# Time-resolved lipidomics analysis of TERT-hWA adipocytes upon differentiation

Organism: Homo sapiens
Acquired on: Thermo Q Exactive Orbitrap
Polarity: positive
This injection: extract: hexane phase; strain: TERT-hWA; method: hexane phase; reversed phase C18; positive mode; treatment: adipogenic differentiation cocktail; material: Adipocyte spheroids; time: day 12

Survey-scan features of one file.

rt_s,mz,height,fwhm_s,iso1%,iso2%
74,342.228,2.3e5,11,-,-
74,328.133,2.0e5,11,-,-
74,351.249,1.7e5,8,-,-
74,370.259,1.6e5,13,24,-
74,314.233,1.2e5,13,-,-
74,269.175,1.1e5,13,-,-
74,400.270,1.0e5,19,28,-
74,340.794,6.3e4,118,-,-
74,279.196,4.7e4,21,-,-
74,307.248,4.0e4,19,-,-
74,258.818,3.3e4,50,-,-
74,458.708,2.8e4,27,-,-
74,428.777,1.8e4,24,-,-
74,300.993,1.7e4,11,-,-
76,316.249,8.9e4,35,-,-
76,271.170,8.4e4,16,-,-
76,315.136,6.5e4,16,-,-
76,257.100,4.9e4,13,-,-
76,374.254,4.1e4,37,-,-
79,372.136,2.7e5,16,23,-
79,300.217,2.6e5,13,14,-
79,328.248,1.5e5,11,-,-
79,283.191,1.3e5,11,-,-
79,253.180,1.1e5,37,-,-
79,306.264,7.3e4,13,-,-
79,402.286,6.9e4,13,-,-
79,299.176,6.8e4,13,-,-
79,251.128,6.3e4,11,-,-
79,314.780,6.0e4,45,-,-
79,344.105,4.9e4,24,-,-
79,384.296,4.7e4,11,-,-
79,312.783,4.4e4,51,-,-
79,328.082,4.2e4,19,-,-
79,348.752,2.9e4,78,-,-
79,350.218,2.6e4,16,-,-
79,372.738,2.6e4,27,-,-
79,404.265,2.3e4,21,-,-
79,344.316,2.2e4,27,-,-
79,262.253,2.2e4,29,-,-
79,374.736,1.9e4,13,-,-
79,324.202,1.6e4,16,-,-
82,323.222,3.2e5,11,-,-
82,356.243,3.2e5,13,20,-
82,368.280,2.5e5,11,-,-
82,382.317,1.3e5,11,-,-
82,316.212,1.2e5,16,-,-
82,368.244,5.2e4,13,-,-
82,323.185,4.3e4,19,-,-
82,364.306,3.8e4,19,-,-
82,352.285,2.9e4,13,61,-
82,790.589,2.2e4,19,-,-
82,616.464,2.2e4,11,-,-
82,352.233,2.0e4,21,-,-
82,374.290,1.9e4,16,-,-
84,370.202,1.9e5,13,27,-
84,334.223,1.3e5,11,-,-
84,322.213,1.3e5,8,-,-
84,362.254,7.0e4,11,-,-
84,287.200,3.2e4,16,-,-
84,350.749,2.9e4,72,-,-
84,406.711,2.6e4,27,-,-
84,364.233,2.1e4,21,-,-
84,430.697,2.0e4,19,-,-
84,378.930,2.0e4,16,-,-
84,346.010,1.9e4,19,-,-
84,336.274,1.6e4,19,-,-
87,325.144,1.6e5,11,-,-
87,266.212,1.5e5,8,-,-
87,386.291,7.8e4,13,-,-
87,273.861,5.1e4,102,-,-
87,398.752,4.3e4,86,-,-
87,285.185,2.9e4,13,-,-
87,318.166,2.8e4,19,-,-
87,400.749,2.6e4,27,-,-
87,286.834,2.6e4,11,-,-
87,392.374,2.1e4,19,-,-
87,346.295,1.6e4,19,-,-
87,302.269,1.6e4,11,-,-
89,384.275,3.5e5,19,24,-
89,388.212,2.1e5,11,-,-
89,378.301,1.9e5,11,-,-
89,308.222,1.4e5,8,-,-
89,350.269,1.4e5,11,-,-
89,360.181,7.0e4,11,-,-
89,282.835,6.7e4,256,-,-
89,302.154,4.6e4,11,-,-
89,336.254,4.5e4,21,-,-
89,271.115,3.9e4,18,-,-
89,281.211,2.8e4,13,-,-
89,292.791,2.8e4,27,-,-
89,380.280,2.5e4,24,-,-
89,361.199,2.4e4,11,-,-
92,339.217,3.6e5,11,-,-
92,354.228,2.0e5,8,-,-
92,337.201,1.8e5,16,-,-
92,325.201,1.2e5,16,-,-
92,290.794,5.1e4,70,-,-
92,292.151,2.2e4,19,-,-
92,275.858,1.9e4,37,-,-
95,378.321,6.8e4,13,-,-
95,358.295,6.2e4,32,-,-
95,338.232,5.7e4,35,-,-
95,408.708,4.8e4,56,-,-
95,310.274,4.6e4,19,-,-
95,267.918,3.9e4,83,-,-
95,428.301,3.5e4,27,-,-
95,251.879,3.1e4,40,-,-
95,285.243,1.5e4,32,-,-
97,372.217,3.7e5,11,-,-
97,400.212,2.6e5,8,-,-
97,400.248,2.4e5,8,-,-
97,265.143,1.8e5,11,-,-
97,414.264,1.6e5,11,-,-
97,480.354,1.1e5,192,-,-
97,284.870,1.0e5,179,-,-
97,262.888,9.6e4,179,-,-
97,356.280,9.0e4,16,-,-
97,265.216,8.9e4,13,-,-
97,306.852,7.6e4,273,-,-
97,364.811,6.6e4,139,-,-
97,340.285,6.2e4,19,-,-
97,401.243,6.0e4,11,-,-
97,254.824,5.5e4,50,-,-
97,316.939,4.4e4,197,-,-
97,428.198,4.0e4,21,-,-
97,285.335,3.9e4,21,-,-
100,251.201,8.0e4,16,-,-
100,456.711,4.8e4,45,-,-
100,382.838,4.8e4,19,-,-
100,284.838,4.5e4,139,-,-
100,368.822,4.4e4,61,-,-
100,268.865,4.0e4,141,-,-
100,256.191,3.9e4,19,-,-
100,430.317,3.9e4,32,-,-
103,507.369,1.3e5,19,-,-
103,280.838,1.1e5,262,-,-
103,286.274,4.4e4,29,-,-
103,284.850,4.0e4,99,-,-
103,432.725,3.2e4,40,-,-
103,280.890,3.1e4,182,-,-
103,326.823,3.0e4,99,-,-
103,322.811,2.2e4,32,-,-
105,485.356,1.3e5,19,53,-
105,269.211,1.1e5,16,-,-
105,258.207,3.0e4,128,-,-
105,292.790,3.0e4,46,-,-
105,270.862,2.4e4,70,-,-
108,463.343,1.9e5,14,52,-
108,492.317,1.5e5,11,-,-
108,330.219,1.1e5,21,-,-
108,464.286,1.0e5,11,-,-
108,366.264,6.2e4,32,-,-
108,324.201,5.6e4,14,-,-
108,908.652,4.3e4,14,-,-
108,289.216,3.5e4,14,-,-
108,532.385,2.4e4,16,-,-
108,364.305,2.0e4,43,-,-
108,308.763,1.5e4,16,-,-
111,304.263,3.7e5,11,-,-
111,361.222,3.3e5,11,-,-
111,378.249,2.8e5,14,24,-
111,383.204,2.6e5,11,-,-
111,441.330,2.0e5,21,51,-
111,317.115,1.3e5,11,-,-
111,255.232,9.6e4,35,-,-
111,281.173,9.2e4,14,-,-
111,864.625,8.6e4,21,46,-
111,310.201,7.4e4,11,-,-
111,352.248,7.2e4,14,-,-
111,276.217,5.7e4,16,-,-
111,354.265,4.3e4,14,-,-
111,702.500,4.2e4,21,-,-
111,392.265,3.3e4,11,-,-
111,302.269,3.0e4,27,-,-
111,396.755,2.7e4,48,-,-
111,280.175,2.5e4,123,-,-
111,285.964,2.5e4,48,-,-
111,280.248,1.8e4,35,-,-
114,304.249,4.1e5,14,15,-
114,444.309,3.3e5,11,18,-
114,419.317,2.6e5,24,36,-
114,273.185,2.5e5,14,19,-
114,820.600,1.8e5,16,41,-
114,318.243,1.2e5,14,-,-
114,336.195,5.9e4,11,-,-
114,658.475,5.3e4,19,-,-
114,397.304,5.0e4,14,-,-
114,488.359,3.7e4,22,-,-
114,284.207,2.7e4,184,-,-
114,301.293,2.7e4,88,-,-
114,275.124,1.8e4,32,-,-
116,776.574,3.3e5,19,33,10
116,386.291,1.6e5,19,25,-
116,396.333,2.2e4,19,-,-
116,356.948,1.9e4,51,-,-
116,476.307,1.8e4,19,-,-
119,614.448,9.4e4,19,32,-
119,277.216,6.5e4,13,-,-
119,372.311,2.5e4,27,-,-
119,338.305,2.1e4,13,-,-
119,294.170,2.0e4,32,-,-
119,292.257,1.6e4,14,-,-
122,570.422,1.3e5,22,29,-
122,300.992,8.0e4,11,-,-
122,444.332,4.4e4,24,-,-
122,400.307,3.8e4,32,-,-
122,766.532,3.6e4,22,-,-
122,394.259,3.6e4,19,-,-
122,327.217,3.1e4,16,-,-
122,275.237,2.8e4,40,-,-
124,526.396,1.9e5,19,25,-
124,722.506,7.8e4,19,41,-
124,415.187,5.4e4,241,-,-
124,293.175,4.1e4,19,-,-
124,310.238,2.8e4,11,-,-
127,482.370,2.1e5,19,28,-
127,312.253,1.8e5,13,-,-
127,678.479,1.4e5,19,38,-
127,291.253,8.8e4,40,-,-
127,291.195,6.0e4,11,-,-
127,560.380,2.4e4,11,-,-
127,271.169,2.0e4,51,-,-
127,360.238,2.0e4,11,-,-
130,316.204,3.7e5,11,16,-
130,438.343,2.2e5,22,25,-
130,434.170,1.0e5,22,29,-
130,264.254,8.7e4,43,-,-
130,374.290,7.9e4,13,-,-
130,390.285,6.5e4,19,-,-
130,466.374,4.7e4,19,-,-
130,362.254,3.4e4,19,-,-
130,336.852,3.3e4,147,-,-
130,309.283,3.1e4,38,-,-
130,290.135,2.7e4,157,-,-
130,286.949,2.4e4,51,-,-
130,373.070,2.3e4,117,-,-
130,406.138,2.1e4,22,-,-
130,374.327,1.8e4,13,-,-
130,281.843,1.6e4,38,-,-
132,634.453,2.6e5,21,42,10
132,368.280,2.1e5,11,-,-
132,340.249,1.4e5,11,-,-
132,374.269,1.4e5,11,-,-
132,329.211,1.2e5,11,-,-
132,422.348,1.2e5,19,23,-
132,432.196,8.8e4,11,-,-
132,261.243,7.9e4,21,-,-
132,389.112,5.7e4,46,-,-
132,278.269,5.3e4,21,-,-
132,267.160,5.0e4,24,-,-
132,362.866,3.8e4,176,-,-
132,253.216,3.4e4,155,-,-
132,291.232,2.9e4,73,-,-
132,388.255,2.7e4,40,-,-
132,328.285,2.7e4,123,-,-
132,388.269,2.7e4,19,-,-
132,300.822,2.6e4,115,-,-
132,286.834,2.3e4,123,-,-
132,271.227,2.1e4,46,-,-
132,298.274,2.0e4,11,-,-
132,358.781,2.0e4,59,-,-
132,267.232,1.9e4,91,-,-
132,254.197,1.9e4,112,-,-
132,454.328,1.9e4,38,-,-
132,422.769,1.8e4,35,-,-
135,394.317,2.2e5,19,19,-
135,269.248,9.1e4,38,-,-
135,314.305,6.8e4,24,-,-
135,325.237,5.4e4,11,-,-
135,346.880,5.3e4,225,-,-
135,279.196,4.4e4,11,-,-
135,376.285,4.3e4,21,-,-
135,294.878,2.7e4,118,-,-
135,516.354,2.5e4,19,-,-
135,283.226,2.3e4,54,-,-
135,542.427,2.1e4,11,-,-
135,543.341,2.0e4,19,-,-
135,585.477,1.9e4,27,-,-
138,425.215,2.5e5,11,-,-
138,350.290,5.8e4,24,-,-
138,420.260,5.6e4,11,-,-
138,672.490,3.5e4,11,-,-
138,318.166,3.1e4,126,-,-
138,574.432,2.7e4,11,-,-
138,328.820,2.3e4,54,-,-
138,473.345,2.2e4,13,-,-
138,368.810,2.1e4,102,-,-
138,410.783,1.8e4,40,-,-
138,272.944,1.7e4,19,-,-
138,292.212,1.5e4,40,-,-
140,378.322,1.6e5,24,18,-
140,278.894,9.2e4,211,-,-
140,352.824,3.0e4,171,-,-
140,305.246,2.9e4,51,-,-
140,283.176,2.6e4,43,-,-
140,410.348,2.4e4,22,-,-
140,378.930,2.3e4,38,-,-
140,287.201,2.2e4,102,-,-
140,258.243,1.9e4,27,-,-
140,364.850,1.8e4,24,-,-
143,530.406,1.2e5,21,35,-
143,429.319,6.6e4,16,-,-
143,628.463,5.9e4,11,-,-
143,378.285,4.7e4,19,-,-
143,507.330,4.0e4,16,-,-
143,407.337,3.7e4,16,-,-
143,269.190,3.4e4,16,-,-
143,350.306,2.8e4,51,-,-
146,363.311,2.3e5,16,19,-
146,323.222,1.6e5,13,-,-
146,287.222,1.1e5,29,-,-
146,584.438,1.1e5,11,-,-
146,307.190,5.8e4,24,-,-
146,463.303,5.2e4,21,-,-
146,441.322,3.9e4,13,-,-
146,404.839,2.6e4,179,-,-
146,283.890,1.8e4,24,-,-
146,336.238,1.8e4,40,-,-
149,397.295,1.5e5,22,23,-
149,322.295,6.5e4,51,-,-
149,333.284,3.4e4,22,-,-
149,350.254,1.7e4,37,-,-
149,292.150,1.5e4,32,-,-
151,368.280,3.3e5,16,21,-
151,340.248,2.9e5,16,20,-
151,319.284,2.4e5,16,19,-
151,308.222,1.7e5,11,-,-
151,540.411,1.3e5,14,-,-
151,305.211,7.3e4,13,-,-
151,419.277,6.5e4,22,-,-
151,309.204,6.2e4,24,-,-
151,396.311,5.1e4,13,-,-
151,293.248,3.5e4,56,-,-
151,296.863,2.8e4,155,-,-
151,294.228,2.5e4,120,-,-
151,332.243,2.2e4,43,-,-
151,366.322,2.2e4,19,-,-
151,491.374,2.1e4,11,-,-
151,451.274,2.1e4,11,-,-
151,283.840,1.7e4,37,-,-
154,265.180,6.6e4,11,-,-
154,334.295,6.2e4,32,-,-
154,311.221,5.7e4,16,-,-
154,289.237,5.7e4,11,-,-
154,306.264,4.7e4,22,-,-
154,353.269,4.0e4,22,-,-
154,279.232,3.8e4,267,-,-
154,341.266,3.7e4,19,-,-
154,374.766,2.0e4,57,-,-
154,457.278,2.0e4,29,-,-
154,283.149,1.6e4,32,-,-
154,261.110,1.6e4,27,-,-
157,320.316,4.0e5,21,19,-
157,360.230,2.4e5,13,-,-
157,496.385,1.9e5,11,24,-
157,375.251,8.3e4,19,-,-
157,530.369,4.0e4,11,-,-
157,352.248,3.9e4,24,-,-
157,442.337,2.8e4,16,-,-
157,276.262,2.3e4,24,-,-
157,354.822,2.3e4,115,-,-
157,406.836,1.9e4,32,-,-
157,310.201,1.7e4,13,-,-
159,326.269,3.3e5,19,24,-
159,331.224,2.5e5,19,17,-
159,284.331,1.5e5,184,-,-
159,348.825,4.6e4,238,-,-
159,285.243,3.9e4,45,-,-
159,560.416,2.9e4,21,-,-
159,460.784,1.8e4,46,-,-
162,452.358,2.1e5,13,25,-
162,486.343,6.8e4,13,-,-
162,342.300,5.7e4,264,-,-
162,702.537,4.1e4,40,-,-
162,526.397,2.1e4,13,-,-
162,378.930,1.9e4,19,-,-
162,338.218,1.9e4,19,-,-
162,329.361,1.6e4,32,-,-
165,328.321,1.1e5,93,24,-
165,299.222,6.4e4,11,-,-
167,600.469,1.7e5,21,-,-
167,658.511,7.9e4,43,39,-
167,442.317,7.7e4,13,-,-
167,472.364,6.4e4,24,-,-
167,470.350,2.3e4,21,-,-
167,364.851,1.7e4,16,-,-
170,556.443,2.5e5,19,31,-
170,408.332,2.5e5,13,27,-
170,428.338,6.0e4,27,-,-
170,436.364,5.1e4,13,-,-
170,554.427,5.1e4,11,-,-
170,692.495,4.3e4,11,-,-
170,380.199,3.3e4,50,-,-
170,422.770,1.7e4,27,-,-
173,408.230,3.6e5,72,-,-
173,614.484,1.3e5,35,37,-
173,363.172,8.8e4,125,-,-
173,588.411,5.5e4,11,-,-
173,438.344,3.8e4,19,-,-
173,378.301,2.6e4,13,-,-
